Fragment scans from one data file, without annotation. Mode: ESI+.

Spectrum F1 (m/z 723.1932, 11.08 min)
Mass      I
381.162   100
705.280   40
704.236   32
380.206   26
606.032   23
706.203   18
602.166   18
575.895   18
385.236   17
527.355   15

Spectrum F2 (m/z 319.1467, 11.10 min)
Mass      I
140.151   100
301.224   63
204.256   40
300.230   24
303.298   23
302.209   22
261.194   18
184.193   11
260.314   10
229.215   10

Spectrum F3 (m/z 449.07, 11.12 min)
Mass      I
402.968   100
222.974   66
381.157   51
365.131   11
431.204   9
430.190   9
432.231   6
163.057   5
420.211   5
330.268   5

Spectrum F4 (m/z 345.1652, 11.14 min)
Mass      I
118.106   100
327.262   68
228.273   66
326.350   48
264.245   31
335.987   28
328.193   27
255.229   23
301.272   13
229.235   12

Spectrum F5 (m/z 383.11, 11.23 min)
Mass      I
202.095   100
203.188   33
364.241   22
365.257   15
366.150   8
239.136   6
336.008   4
250.165   4
338.160   3
268.239   3

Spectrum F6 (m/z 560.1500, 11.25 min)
Mass      I
365.149   100
541.224   21
542.237   21
500.198   20
440.254   17
413.204   16
543.254   16
499.456   12
364.310   10
380.173   9

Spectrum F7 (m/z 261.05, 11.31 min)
Mass      I
244.173   100
242.166   53
173.107   50
243.155   49
129.126   19
172.177   19
217.192   11
197.209   9
201.245   8
199.167   7

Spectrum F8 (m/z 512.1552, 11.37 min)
Mass      I
365.235   100
392.121   27
452.175   18
494.240   18
364.366   14
493.303   13
366.314   12
374.114   8
451.439   8
331.080   8

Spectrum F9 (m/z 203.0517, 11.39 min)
Mass      I
142.046   100
158.165   14
83.044    12
143.095   10
112.067   10
185.113   10
82.092    8
184.106   7
186.178   3
157.068   3

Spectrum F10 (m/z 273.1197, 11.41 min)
Mass      I
156.106   100
157.122   94
158.170   89
186.162   29
256.097   16
228.091   8
257.248   7
215.246   5
187.037   4
258.260   4

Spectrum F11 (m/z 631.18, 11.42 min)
Mass      I
613.270   100
614.395   79
494.253   62
612.291   61
289.232   52
484.164   40
513.216   31
585.029   25
469.283   24
451.285   23

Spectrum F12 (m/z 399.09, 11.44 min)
Mass      I
250.122   100
298.183   42
381.367   20
380.365   17
265.161   14
382.202   13
219.138   7
336.354   7
339.219   5
264.125   5

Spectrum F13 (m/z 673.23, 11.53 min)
Mass      I
331.021   100
654.253   40
655.240   38
656.210   21
527.283   18
526.315   15
525.249   15
626.561   13
627.381   13
493.227   12

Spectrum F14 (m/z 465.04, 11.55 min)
Mass      I
447.228   100
446.210   96
419.020   83
303.258   45
285.246   30
420.179   30
238.970   29
305.276   28
405.054   26
317.186   24

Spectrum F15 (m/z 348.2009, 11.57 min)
Mass      I
329.241   100
227.104   93
185.159   72
330.198   60
156.200   54
232.261   34
259.104   29
331.224   28
303.077   27
273.180   17

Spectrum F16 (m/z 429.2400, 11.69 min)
Mass      I
410.267   100
411.327   89
412.296   31
393.318   20
419.386   16
385.196   16
282.143   16
308.125   15
266.213   14
384.157   14

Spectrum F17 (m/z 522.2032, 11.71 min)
Mass      I
180.069   100
181.129   58
162.183   24
506.230   17
505.250   16
344.212   9
182.125   9
507.210   8
480.435   8
163.200   8

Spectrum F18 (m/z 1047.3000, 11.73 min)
Mass      I
1015.013  100
974.452   93
1030.355  74
793.305   73
1029.608  65
861.627   62
1015.982  59
1028.688  51
949.330   50
1003.497  47

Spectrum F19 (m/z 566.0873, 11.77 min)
Mass      I
224.064   100
547.292   41
548.321   38
557.100   24
222.928   23
387.213   22
549.446   20
386.259   15
452.328   13
519.390   12

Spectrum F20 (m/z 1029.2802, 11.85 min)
Mass      I
955.323   100
867.287   97
969.365   69
847.148   54
946.165   52
970.385   46
890.669   35
868.321   34
705.280   34
782.491   34

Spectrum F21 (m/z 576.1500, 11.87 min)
Mass      I
558.338   100
557.298   85
234.109   71
233.076   63
559.322   59
567.237   44
396.324   43
447.340   40
456.266   37
516.255   36

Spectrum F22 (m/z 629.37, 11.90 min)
Mass      I
611.259   100
610.293   91
612.241   88
481.182   48
467.319   45
511.362   43
483.141   42
582.245   39
583.124   39
584.261   39

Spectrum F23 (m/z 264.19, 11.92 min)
Mass      I
246.166   100
245.095   70
247.189   62
219.177   49
175.140   48
254.928   47
218.119   32
206.195   28
220.149   23
262.104   23

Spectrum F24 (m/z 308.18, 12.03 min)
Mass      I
264.228   100
290.141   87
140.103   55
156.174   50
175.161   40
289.116   36
272.216   27
291.145   25
263.202   20
192.098   16

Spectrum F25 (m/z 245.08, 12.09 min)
Mass      I
229.249   100
227.193   69
200.175   45
199.118   44
226.150   37
171.135   29
185.178   26
118.157   22
228.132   20
235.267   14

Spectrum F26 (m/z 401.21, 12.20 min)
Mass      I
383.210   100
382.272   72
250.244   59
251.246   55
343.226   53
384.219   46
299.185   32
301.255   30
300.136   25
355.097   23

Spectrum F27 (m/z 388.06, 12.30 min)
Mass      I
270.250   100
369.195   67
118.048   57
370.277   48
297.199   43
240.073   28
272.226   19
208.130   16
343.217   11
345.215   9

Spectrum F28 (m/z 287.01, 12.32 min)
Mass      I
269.206   100
171.206   67
240.027   54
268.122   53
227.180   30
226.242   23
242.241   21
270.182   14
208.263   11
241.152   9

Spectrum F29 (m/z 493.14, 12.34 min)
Mass      I
475.259   100
403.086   71
474.215   44
476.393   32
385.218   27
305.226   23
446.031   18
421.303   17
373.216   16
375.112   16

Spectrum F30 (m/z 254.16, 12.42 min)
Mass      I
195.183   100
194.214   74
237.279   39
209.104   4
236.123   4
212.159   4
220.125   4
196.196   3
238.297   1
235.153   1

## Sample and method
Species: Bacillus
Acquired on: LTQ FT
Material: bacterial colony
Method: nanoDESI LTQ FT
Title: MS/MS networking guided analysis of molecule and gene cluster families - Figure 1
